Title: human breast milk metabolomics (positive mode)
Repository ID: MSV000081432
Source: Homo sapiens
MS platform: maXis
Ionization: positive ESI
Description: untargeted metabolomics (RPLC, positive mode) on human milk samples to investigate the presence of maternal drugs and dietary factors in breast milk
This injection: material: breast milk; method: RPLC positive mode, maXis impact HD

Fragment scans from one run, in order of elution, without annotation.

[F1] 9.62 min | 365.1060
Product m/z,rel. int.
90.9753,119
109.0683,89
123.0900,64
135.1145,85
139.1157,72
143.0779,74
149.0307,64
151.1519,77
157.0145,70
160.1084,63
172.1408,144
173.0862,95
177.0049,74
184.8878,67
185.0455,77
193.0796,77
195.0930,69
209.8990,70
236.2126,100
244.8849,63
245.1090,86
248.1089,136
255.1755,75
259.1382,69
284.2998,77
294.2803,88
299.1942,74
303.2272,138
305.0785,72
312.0200,70
312.8071,72
317.1641,78
347.0912,175
363.1381,64
363.2539,86
365.1036,999

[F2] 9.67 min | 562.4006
Product m/z,rel. int.
90.9846,54
92.9654,55
133.0651,59
184.8871,47
219.0245,53
251.0493,188
252.0473,73
253.1341,55
257.1349,55
263.0399,58
263.1786,47
302.0751,57
307.1099,675
308.1127,119
309.9127,57
310.1227,48
325.1241,47
329.1810,55
345.2044,47
349.2345,48
363.1708,999
364.1721,196
365.1122,71
365.1826,70
419.2337,394
419.3232,61
420.2397,94
421.2345,62
449.2026,51
467.0549,52
475.2950,322
476.2994,135
477.2963,51
559.4211,65
559.5030,59
560.4829,49

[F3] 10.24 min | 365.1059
Product m/z,rel. int.
90.9791,118
91.0512,120
98.9825,211
123.0419,148
149.0867,122
157.0172,104
158.9629,178
161.0986,139
162.9939,131
184.8867,255
185.0395,218
185.8917,100
192.0620,141
199.1091,120
203.0441,102
227.0313,81
227.0523,76
234.9558,118
239.0258,98
242.1121,96
257.2344,122
274.1527,83
275.1740,89
287.1664,89
319.0471,102
322.1645,63
325.1548,111
325.2230,78
339.1822,87
347.2398,107
362.2905,98
363.2126,91
363.2568,50
363.3128,74
365.1065,999

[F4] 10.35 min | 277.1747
Product m/z,rel. int.
90.9673,67
91.0527,152
94.8993,67
95.0523,78
105.0690,145
109.1011,68
115.0520,108
117.0721,104
121.0298,94
123.0788,126
128.0628,95
141.0691,71
147.0519,85
149.0222,999
149.0617,81
150.0301,101
155.0820,265
160.0851,92
162.0656,82
165.0655,72
171.0620,74
172.0990,80
173.0515,97
177.0889,77
192.1685,87
193.1038,95
201.0485,228
203.0913,97
204.0848,97
204.1437,85
205.0934,71
218.1101,292
220.1080,92
221.1183,68
233.1316,172
275.2650,77

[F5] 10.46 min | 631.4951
Product m/z,rel. int.
90.9752,83
128.1498,94
135.0059,77
137.0694,82
158.9645,329
161.0176,81
190.9009,77
212.0268,102
229.0723,77
263.2273,81
272.9424,83
283.1981,87
304.7104,79
324.2016,140
338.2707,79
352.1200,78
362.1892,130
380.2643,79
397.1431,74
418.2495,464
419.2610,91
474.3103,999
475.2493,90
475.3149,587
475.9686,74
515.5118,82
530.3735,788
531.3817,538
532.3800,125
585.2228,77
586.4376,426
586.9943,81
587.4373,344
588.4440,100
629.4924,95
629.5526,127

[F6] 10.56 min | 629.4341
Product m/z,rel. int.
101.0621,100
133.0844,95
135.1170,93
151.1179,81
158.9623,75
211.1222,93
245.1466,90
247.2477,78
251.0928,82
259.1765,82
281.0550,63
292.1906,101
297.0699,62
301.0680,65
313.2823,66
325.1477,87
327.2296,66
357.7719,65
387.2940,66
393.1370,73
395.2445,106
405.2303,72
413.2488,81
423.3518,66
468.9786,68
477.2457,63
490.9570,68
510.4027,76
561.4459,999
562.4551,552
569.3494,76
584.4896,75
593.5231,87
594.5140,63
626.4812,97
626.5378,66

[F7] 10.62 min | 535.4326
Product m/z,rel. int.
117.0595,78
121.1028,124
123.0444,75
127.0567,74
150.1033,84
165.0999,77
167.1419,105
176.1497,99
181.1179,93
189.1861,81
223.1489,93
227.1397,103
227.2020,93
236.2417,215
236.2715,91
252.2670,108
254.1010,75
254.2464,97
256.2222,89
264.2699,999
264.3164,74
265.2714,120
278.2301,74
282.2830,162
283.2628,99
299.2915,89
334.8331,78
365.1195,78
375.1045,77
389.0377,114
461.3739,81
474.4542,83
480.1738,78
491.2502,93
532.3901,124
535.4371,244

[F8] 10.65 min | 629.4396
Product m/z,rel. int.
121.1006,128
123.0421,107
149.1355,111
167.0622,104
177.1143,122
196.1334,145
215.1244,115
217.1380,87
227.0468,85
253.1227,96
261.1425,83
277.2063,98
280.1997,122
283.3028,94
289.0971,106
292.1028,107
310.2853,102
311.3612,132
313.2793,115
337.1723,83
339.2890,85
341.1774,85
403.4084,109
411.1872,90
481.4595,132
529.5042,104
538.4153,79
558.2913,109
559.3721,109
561.3484,102
561.4519,999
562.4492,417
563.4604,173
565.3730,109
583.2897,83
587.5126,83

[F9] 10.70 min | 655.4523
Product m/z,rel. int.
58.9978,85
87.0410,85
90.9733,96
99.1132,105
107.9710,129
151.0691,155
152.0774,114
168.0733,123
179.0688,114
229.2083,90
257.2123,79
263.1731,86
283.2723,90
323.1473,116
325.2089,114
356.2847,92
359.2634,97
363.9916,74
365.1060,79
472.7187,103
481.3673,116
487.3302,72
487.4487,107
512.3856,74
521.7559,74
540.5294,90
546.4938,72
587.4642,999
588.4673,471
589.4601,79
590.4741,72
591.0635,79
591.3826,90
610.9803,81
652.5352,75
653.4292,101

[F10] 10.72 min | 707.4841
Product m/z,rel. int.
67.9518,133
90.9755,126
109.0997,114
128.1547,126
133.0845,215
158.9613,88
205.1061,93
240.0784,116
242.1186,82
251.1183,124
274.2301,108
288.2087,110
291.2234,89
292.2284,107
313.0329,101
313.1736,84
325.2198,127
366.1302,93
371.1682,86
391.2478,84
422.6777,112
439.1999,86
441.2561,114
447.2728,112
495.2680,93
496.2617,99
549.2440,88
551.3377,89
555.2983,103
607.3844,322
639.4952,999
640.4988,377
641.4992,242
663.4587,84
664.4605,95
705.4481,152

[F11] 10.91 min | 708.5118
Product m/z,rel. int.
383.1445,31
439.2049,174
440.2097,88
495.2662,850
496.2712,285
497.2706,91
551.3297,999
552.3327,436
553.3340,105
554.3381,30
607.3914,925
608.3955,512
609.3951,71
663.4543,770
664.4575,364
665.4583,128

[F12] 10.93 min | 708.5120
Product m/z,rel. int.
383.1379,35
439.2041,160
440.2101,76
495.2656,739
496.2698,260
497.2716,58
551.3287,999
552.3324,367
553.3412,79
607.3901,757
608.3940,352
609.3991,80
663.4542,551
664.4567,327
665.4637,64

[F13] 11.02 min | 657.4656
Product m/z,rel. int.
89.9354,127
90.9771,258
117.0913,95
127.0383,80
133.1071,89
165.0482,93
165.1631,93
227.1988,129
251.0924,87
253.1408,72
254.1032,101
257.1002,106
268.7419,127
285.2726,95
308.9166,70
311.3110,116
326.2198,85
343.2318,84
347.2208,78
406.2187,87
453.0962,91
473.0159,91
475.2884,85
487.1536,129
521.2735,80
583.3118,99
583.9457,76
586.3115,101
589.4794,999
589.5618,87
590.4873,420
590.5887,74
591.4769,99
614.5917,72
623.3297,78
655.3601,103

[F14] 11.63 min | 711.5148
Product m/z,rel. int.
90.9869,119
111.0435,123
233.1740,90
256.7314,76
267.1256,72
281.1454,89
285.2601,109
306.8910,112
383.1433,81
391.8813,92
403.3005,65
404.3115,85
466.9410,87
468.2951,83
474.2374,72
495.2528,98
495.3059,65
496.2708,80
496.3062,83
503.5867,114
530.2865,67
539.4587,76
551.3274,65
607.3797,69
608.3746,100
625.3881,80
643.2736,67
643.5287,999
643.6460,125
644.5295,532
645.0067,76
645.5347,136
646.5441,67
664.4550,129
708.4399,83
708.4918,138

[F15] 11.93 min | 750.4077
Product m/z,rel. int.
291.2314,40
653.3240,33
709.3801,999
710.3812,404
711.3778,580
712.3790,121

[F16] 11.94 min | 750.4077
Product m/z,rel. int.
247.2072,40
693.3579,49
696.3389,32
709.3815,999
710.3853,551
711.3809,487
712.3843,216
713.3820,66
750.4008,30

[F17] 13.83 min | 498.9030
Product m/z,rel. int.
90.9776,228
95.0863,106
109.0979,83
123.0437,116
123.0776,106
135.0412,115
148.0502,118
156.9903,96
158.9652,154
158.9867,123
159.9783,116
172.0112,96
177.0245,105
182.0905,91
184.8895,106
186.1120,106
203.0506,88
231.0605,84
241.1273,91
253.0599,84
254.1077,100
267.0478,86
293.1711,91
294.9350,96
334.1500,86
365.1056,999
365.2681,88
366.1105,223
386.2984,105
387.1538,115
415.1477,89
423.2554,96
444.4237,108
455.3283,89
495.5719,98
495.8201,88

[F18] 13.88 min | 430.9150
Product m/z,rel. int.
125.9387,94
158.0829,67
158.9648,391
159.9736,121
172.0995,98
177.0197,126
189.0903,91
193.0029,66
199.0057,79
201.0863,62
226.9498,182
229.0941,118
243.0630,64
259.1065,98
264.0448,76
267.0446,155
269.0753,83
294.9324,96
295.1650,71
297.1903,103
310.1382,76
313.2159,94
316.1922,69
359.0972,66
361.2249,69
365.1060,999
366.1152,175
383.2756,123
385.1689,83
385.2669,64
385.3059,89
401.4901,81
428.3045,79
428.3612,79
429.2495,141
429.2813,184

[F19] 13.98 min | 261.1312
Product m/z,rel. int.
104.0553,65
108.0780,77
121.0680,70
131.0462,59
133.0685,64
133.1000,77
135.0565,58
137.0669,63
138.0998,58
143.0848,70
143.9850,57
144.0900,88
146.0797,107
147.0805,239
151.1077,101
152.0695,67
161.0975,195
164.0764,73
167.1025,82
171.0780,65
174.0681,73
178.9033,61
179.0948,70
180.1098,66
188.0876,74
189.0922,182
201.1164,58
206.1200,160
217.1528,69
218.0078,66
219.1157,69
222.1926,62
226.9289,72
243.0961,67
259.1138,98
261.1295,999
